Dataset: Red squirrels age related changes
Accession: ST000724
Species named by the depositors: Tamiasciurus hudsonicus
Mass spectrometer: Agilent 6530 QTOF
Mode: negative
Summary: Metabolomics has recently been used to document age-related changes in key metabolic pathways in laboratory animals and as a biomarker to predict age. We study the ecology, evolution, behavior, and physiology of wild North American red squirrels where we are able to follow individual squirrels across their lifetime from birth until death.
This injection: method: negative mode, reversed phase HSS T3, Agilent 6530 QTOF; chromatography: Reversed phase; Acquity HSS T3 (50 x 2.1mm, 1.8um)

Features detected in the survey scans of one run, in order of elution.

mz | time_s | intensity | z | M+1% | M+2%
271.835 | 999 | 1.5e3 | - | - | -
331.176 | 1000 | 1.0e4 | 1 | 20 | -
369.222 | 1000 | 1.9e3 | - | - | -
269.839 | 1001 | 1.8e3 | - | - | -
297.125 | 1002 | 2.5e3 | 1 | 22 | -
253.138 | 1002 | 1.7e3 | - | - | -
229.144 | 1003 | 5.8e3 | 1 | 18 | -
371.191 | 1003 | 4.8e3 | - | - | -
361.174 | 1003 | 1.9e3 | - | - | -
393.196 | 1004 | 2.7e3 | - | - | -
239.126 | 1004 | 2.2e3 | - | - | -
241.144 | 1006 | 1.0e4 | 1 | 15 | -
183.139 | 1006 | 7.2e3 | 1 | 13 | -
415.213 | 1008 | 1.7e3 | - | - | -
369.226 | 1013 | 6.2e3 | 1 | 28 | -
248.961 | 1013 | 1.5e3 | - | - | -
955.971 | 1014 | 6.0e3 | 1 | 22 | 39
982.990 | 1015 | 1.7e3 | - | - | -
297.125 | 1015 | 1.9e3 | - | - | -
242.946 | 1016 | 1.7e3 | - | - | -
329.233 | 1017 | 5.4e3 | 1 | 23 | -
464.302 | 1017 | 4.7e3 | 1 | 36 | -
624.339 | 1018 | 2.5e3 | - | - | -
295.131 | 1020 | 1.7e3 | - | - | -
511.256 | 1021 | 1.4e3 | 1 | 42 | -
242.946 | 1022 | 1.7e3 | - | - | -
174.956 | 1025 | 7.0e3 | - | - | -
367.159 | 1026 | 6.7e3 | 1 | 23 | -
327.099 | 1026 | 3.5e3 | 1 | 20 | -
353.232 | 1026 | 2.5e3 | - | - | -
239.128 | 1027 | 4.0e3 | 1 | 16 | -
351.217 | 1028 | 6.2e3 | 1 | 26 | -
253.144 | 1029 | 1.5e3 | - | - | -
217.865 | 1029 | 1.5e3 | - | - | -
279.868 | 1029 | 1.4e3 | - | - | -
207.836 | 1030 | 4.7e3 | - | - | -
525.268 | 1033 | 1.7e3 | - | - | -
205.840 | 1034 | 4.8e3 | 1 | 6 | -
241.144 | 1035 | 2.8e3 | 1 | 19 | -
429.133 | 1038 | 1.4e3 | 1 | 39 | -
